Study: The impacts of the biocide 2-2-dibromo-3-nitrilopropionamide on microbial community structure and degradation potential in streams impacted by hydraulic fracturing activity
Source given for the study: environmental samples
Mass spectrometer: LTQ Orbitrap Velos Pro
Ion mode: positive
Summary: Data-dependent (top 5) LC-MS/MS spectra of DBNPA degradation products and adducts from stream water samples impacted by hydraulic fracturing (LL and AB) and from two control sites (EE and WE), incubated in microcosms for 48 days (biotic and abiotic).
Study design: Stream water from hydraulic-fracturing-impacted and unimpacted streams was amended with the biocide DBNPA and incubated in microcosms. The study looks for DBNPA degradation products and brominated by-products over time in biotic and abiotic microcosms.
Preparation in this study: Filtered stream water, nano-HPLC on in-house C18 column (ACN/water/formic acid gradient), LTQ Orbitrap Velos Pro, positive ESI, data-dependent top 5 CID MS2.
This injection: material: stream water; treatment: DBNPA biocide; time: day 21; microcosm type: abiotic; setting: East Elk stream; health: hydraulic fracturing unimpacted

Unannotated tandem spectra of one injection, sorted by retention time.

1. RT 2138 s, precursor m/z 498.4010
data = [(214.8906, 3), (216.1232, 6), (222.7786, 4), (241.1542, 12), (250.8077, 3), (263.0907, 4), (281.7030, 3), (285.9415, 4), (298.1999, 7), (310.9226, 4), (327.9654, 3), (337.2117, 15), (354.2392, 12), (355.2232, 7), (371.2653, 7), (372.2485, 14), (379.9043, 3), (382.2347, 7), (392.7322, 4), (399.7411, 4), (433.4478, 4), (454.3470, 22), (455.3251, 8), (463.2898, 11), (481.1041, 8), (481.3017, 100), (482.2856, 13), (482.3422, 5)]

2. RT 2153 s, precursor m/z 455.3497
data = [(209.1650, 17), (210.1489, 3), (210.1682, 16), (211.1521, 3), (226.1914, 5), (227.1948, 5), (228.1592, 1), (327.2839, 2), (336.2282, 6), (337.2316, 16), (344.3105, 1), (418.3259, 5), (436.3362, 100), (437.3392, 4), (455.3495, 66)]

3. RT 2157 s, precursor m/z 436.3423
data = [(166.1589, 2), (182.1538, 2), (192.1383, 1), (209.1649, 26), (210.1489, 17), (210.1682, 7), (211.1522, 5), (226.1914, 50), (227.1748, 2), (227.1948, 14), (228.1593, 4), (293.2220, 1), (308.2689, 2), (309.2531, 2), (310.2568, 1), (318.2179, 2), (321.2177, 1), (324.2645, 2), (325.2957, 4), (326.2802, 7), (327.2831, 2), (335.2440, 5), (336.2281, 100), (337.2315, 48), (391.3430, 2), (417.3224, 40), (418.3257, 23), (436.3364, 26)]

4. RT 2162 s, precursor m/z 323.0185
data = [(175.0024, 1), (196.1332, 1), (215.1514, 1), (223.0390, 2), (251.0339, 15), (295.0237, 21), (304.0240, 54), (305.0275, 13), (305.1858, 1), (306.0753, 1), (323.0186, 100)]

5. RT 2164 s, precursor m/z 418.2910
data = [(120.0236, 24), (164.2065, 6), (168.8534, 5), (169.0952, 5), (192.1382, 9), (209.1651, 32), (210.1492, 13), (210.1683, 22), (211.1517, 10), (248.9733, 5), (265.3269, 5), (310.2566, 37), (318.0699, 6), (318.2147, 6), (318.2373, 7), (329.1280, 5), (335.2439, 25), (336.2478, 100), (344.9959, 6), (349.8049, 6), (356.1292, 6), (368.0734, 9), (400.3147, 16), (400.7606, 8), (401.0759, 16)]

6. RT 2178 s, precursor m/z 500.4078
data = [(241.1561, 6), (242.1400, 8), (242.1602, 4), (243.1427, 7), (258.1820, 9), (259.1868, 4), (321.6923, 4), (337.2155, 6), (338.2166, 12), (354.2405, 5), (355.2436, 20), (356.2275, 7), (372.2541, 6), (373.2541, 9), (383.2395, 9), (386.3227, 4), (434.6891, 4), (446.2871, 8), (451.1265, 4), (455.3497, 4), (456.3273, 7), (464.2963, 7), (465.2802, 6), (465.3356, 4), (482.3091, 100), (482.3653, 4), (483.2922, 31), (483.3460, 17)]

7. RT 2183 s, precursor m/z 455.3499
data = [(209.1649, 20), (210.1488, 5), (210.1681, 19), (211.1521, 4), (226.1913, 7), (227.1948, 6), (228.1593, 1), (228.1787, 1), (229.1628, 1), (326.2803, 1), (327.2838, 3), (336.2282, 7), (337.2315, 20), (338.2154, 1), (344.3102, 1), (418.3257, 7), (436.3362, 78), (437.3392, 3), (455.3493, 100)]

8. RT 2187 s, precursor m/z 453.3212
data = [(209.1661, 11), (210.1501, 3), (226.1927, 5), (326.2820, 1), (336.2300, 11), (343.3086, 2), (417.3248, 3), (435.3353, 100)]

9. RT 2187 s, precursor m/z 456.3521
data = [(209.1650, 17), (210.1489, 3), (210.1682, 20), (211.1522, 4), (211.1715, 8), (212.1550, 2), (226.1914, 5), (227.1948, 6), (228.1984, 2), (327.2841, 1), (328.2868, 2), (336.2284, 3), (337.2317, 10), (338.2344, 16), (345.3133, 1), (419.3289, 7), (435.3332, 5), (437.3392, 100), (438.3426, 2), (456.3521, 82)]

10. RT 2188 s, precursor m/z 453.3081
data = [(209.1650, 12), (210.1490, 4), (226.1915, 6), (326.2803, 1), (335.2444, 1), (336.2283, 13), (343.3070, 2), (417.3228, 3), (435.3332, 100)]

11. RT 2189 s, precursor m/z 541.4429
data = [(165.1453, 2), (196.1510, 3), (201.1021, 14), (240.2318, 2), (254.8228, 2), (336.2177, 2), (338.2149, 2), (355.2403, 3), (382.2365, 2), (383.2375, 3), (427.3224, 3), (447.8841, 2), (450.3133, 5), (453.3435, 100), (455.3187, 11), (466.3110, 6), (468.3251, 2), (485.3302, 5), (486.3357, 11), (496.3217, 6), (497.3513, 6), (499.7447, 2), (511.6669, 2), (514.3301, 3), (523.1130, 6), (523.2429, 4), (523.3312, 29), (532.2580, 2)]

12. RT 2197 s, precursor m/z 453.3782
data = [(209.1653, 11), (210.1493, 3), (226.1918, 6), (326.2808, 1), (336.2287, 12), (343.3074, 2), (417.3235, 3), (435.3337, 100)]

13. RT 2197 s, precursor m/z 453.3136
data = [(209.1653, 12), (210.1493, 3), (226.1918, 6), (326.2808, 1), (335.2448, 1), (336.2287, 12), (343.3074, 2), (417.3233, 3), (435.3338, 100)]

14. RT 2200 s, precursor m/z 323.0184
data = [(175.0024, 1), (196.1331, 1), (223.0389, 2), (251.0339, 15), (295.0237, 21), (304.0241, 37), (305.0275, 9), (323.0186, 100)]

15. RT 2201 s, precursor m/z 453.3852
data = [(209.1651, 11), (210.1490, 3), (226.1915, 5), (336.2283, 10), (343.3069, 1), (417.3229, 3), (435.3333, 100)]

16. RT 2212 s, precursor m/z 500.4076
data = [(126.9440, 6), (140.8143, 6), (153.9453, 6), (208.1933, 6), (242.1310, 6), (247.0083, 6), (260.7663, 6), (271.8521, 7), (300.2043, 6), (336.9238, 7), (338.2150, 19), (344.3377, 6), (354.2387, 13), (355.2420, 24), (358.8523, 6), (381.7910, 7), (382.2302, 6), (383.2385, 9), (407.9543, 6), (415.9784, 6), (455.2969, 10), (455.3474, 11), (463.4213, 6), (464.2951, 18), (481.7320, 10), (482.1034, 17), (482.3064, 100), (483.2966, 15)]

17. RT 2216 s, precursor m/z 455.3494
data = [(182.1539, 1), (183.1573, 1), (209.1649, 23), (210.1489, 6), (210.1682, 21), (211.1521, 6), (226.1914, 7), (227.1949, 7), (228.1594, 2), (229.1627, 1), (309.2733, 1), (310.2574, 1), (326.2803, 1), (326.2993, 1), (327.2838, 4), (335.2443, 1), (336.2282, 8), (337.2316, 22), (338.2158, 1), (344.3102, 2), (418.3258, 7), (436.3363, 80), (437.3392, 6), (455.3494, 100)]

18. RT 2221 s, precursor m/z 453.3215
data = [(209.1660, 13), (210.1500, 4), (226.1926, 7), (228.1606, 1), (326.2820, 2), (335.2460, 1), (336.2299, 15), (343.3086, 2), (417.3250, 4), (435.3353, 100), (436.3391, 5)]

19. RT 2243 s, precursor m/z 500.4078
data = [(272.1976, 16), (273.2014, 18), (279.1453, 5), (337.2136, 32), (338.2172, 71), (354.2404, 17), (355.2437, 34), (356.2278, 39), (372.2519, 15), (375.0129, 5), (382.2357, 30), (383.2390, 100), (385.4598, 4), (409.9710, 6), (437.2850, 7), (453.3340, 7), (454.3117, 17), (455.2965, 25), (456.3299, 5), (465.4347, 5), (481.7376, 8), (482.0621, 6), (482.2811, 10), (482.3083, 77), (482.3468, 8), (483.3195, 5), (483.3498, 6), (497.4848, 5)]

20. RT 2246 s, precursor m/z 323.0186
data = [(175.0024, 2), (196.1334, 1), (223.0390, 1), (251.0339, 13), (295.0237, 18), (304.0241, 86), (305.0275, 18), (323.0186, 100)]

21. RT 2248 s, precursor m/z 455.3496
data = [(182.1540, 1), (209.1650, 24), (210.1490, 6), (210.1682, 22), (211.1522, 6), (226.1914, 8), (227.1949, 8), (228.1594, 2), (229.1628, 2), (309.2733, 1), (326.2805, 1), (327.2838, 4), (336.2283, 8), (337.2316, 24), (344.3102, 2), (418.3259, 8), (436.3363, 99), (437.3393, 9), (455.3494, 100)]

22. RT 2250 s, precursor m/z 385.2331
data = [(123.1169, 2), (184.1338, 1), (184.1695, 4), (193.1385, 8), (202.1076, 4), (226.1438, 3), (234.1777, 30), (237.0889, 2), (240.1590, 2), (275.1484, 2), (284.1856, 5), (302.1963, 6), (314.7120, 12), (315.2136, 4), (334.7275, 100), (335.1943, 1), (335.2291, 37), (335.7309, 2), (353.2069, 27), (354.2460, 2), (356.7411, 2), (367.0919, 4), (367.1514, 10), (367.2223, 2), (368.0766, 14), (368.2545, 3), (376.2572, 5), (376.2633, 5)]

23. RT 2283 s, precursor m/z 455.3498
data = [(209.1650, 18), (210.1489, 4), (210.1682, 16), (211.1522, 4), (226.1914, 6), (227.1949, 6), (229.1630, 1), (326.2805, 1), (327.2839, 3), (336.2283, 7), (337.2316, 19), (344.3103, 2), (418.3259, 7), (436.3363, 100), (437.3393, 4), (455.3494, 84)]

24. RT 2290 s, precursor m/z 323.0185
data = [(196.1333, 3), (223.0388, 1), (251.0339, 16), (295.0237, 21), (304.0241, 37), (305.0276, 8), (323.0186, 100)]

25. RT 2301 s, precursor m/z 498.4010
data = [(255.1713, 7), (272.1980, 13), (323.1960, 10), (336.2148, 8), (337.2133, 57), (354.2404, 27), (355.2243, 20), (368.2202, 5), (368.2548, 6), (371.2654, 5), (372.2509, 6), (372.2660, 7), (382.2350, 45), (453.3351, 5), (454.2924, 12), (454.3487, 17), (463.2923, 12), (463.3295, 6), (464.2753, 10), (471.3193, 5), (471.3762, 6), (480.9906, 7), (481.1060, 16), (481.3036, 100), (481.3401, 96), (482.2895, 10), (482.3434, 17), (489.2327, 5)]

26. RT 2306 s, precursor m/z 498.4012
data = [(129.8390, 4), (139.9682, 4), (145.9967, 4), (148.9918, 4), (159.0169, 4), (199.0987, 4), (200.1599, 3), (255.1710, 7), (262.8141, 5), (313.7239, 4), (337.2122, 5), (354.2408, 11), (360.1707, 3), (371.3035, 12), (383.8002, 4), (391.4107, 4), (440.2229, 4), (453.3458, 100), (459.2976, 4), (470.0388, 4), (470.3730, 12), (480.2908, 4), (480.3543, 20), (481.1038, 12), (481.3406, 61)]

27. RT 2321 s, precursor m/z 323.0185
data = [(175.0024, 1), (196.1332, 2), (223.0389, 2), (251.0340, 17), (295.0237, 22), (304.0241, 30), (305.0276, 7), (323.0186, 100)]

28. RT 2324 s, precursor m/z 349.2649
data = [(210.1488, 2), (227.1756, 1), (228.1594, 1), (267.8664, 2), (269.8642, 1), (276.2216, 1), (276.7278, 14), (285.2408, 2), (303.0399, 11), (304.0238, 2), (321.0506, 43), (322.0346, 11), (331.0712, 9), (331.2545, 1), (337.2124, 1), (339.2516, 2), (339.7532, 11), (340.2592, 100), (340.7610, 2), (343.3067, 2)]

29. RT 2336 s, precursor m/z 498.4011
data = [(198.1496, 9), (202.1079, 8), (210.1500, 7), (216.1241, 6), (244.2029, 6), (255.1717, 7), (272.1995, 8), (302.1973, 27), (337.2137, 48), (354.2402, 25), (355.2242, 24), (368.2563, 10), (371.2680, 5), (372.2516, 9), (382.2353, 35), (454.2921, 15), (454.3476, 17), (463.2970, 9), (464.2760, 12), (471.3523, 6), (480.9899, 6), (481.1032, 16), (481.3034, 100), (481.3398, 71), (481.7371, 8), (482.1043, 7), (482.2876, 13), (482.3441, 29)]

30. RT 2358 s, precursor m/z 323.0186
data = [(175.0024, 2), (251.0340, 6), (295.0237, 7), (304.0241, 100), (305.0276, 13), (323.0187, 81)]
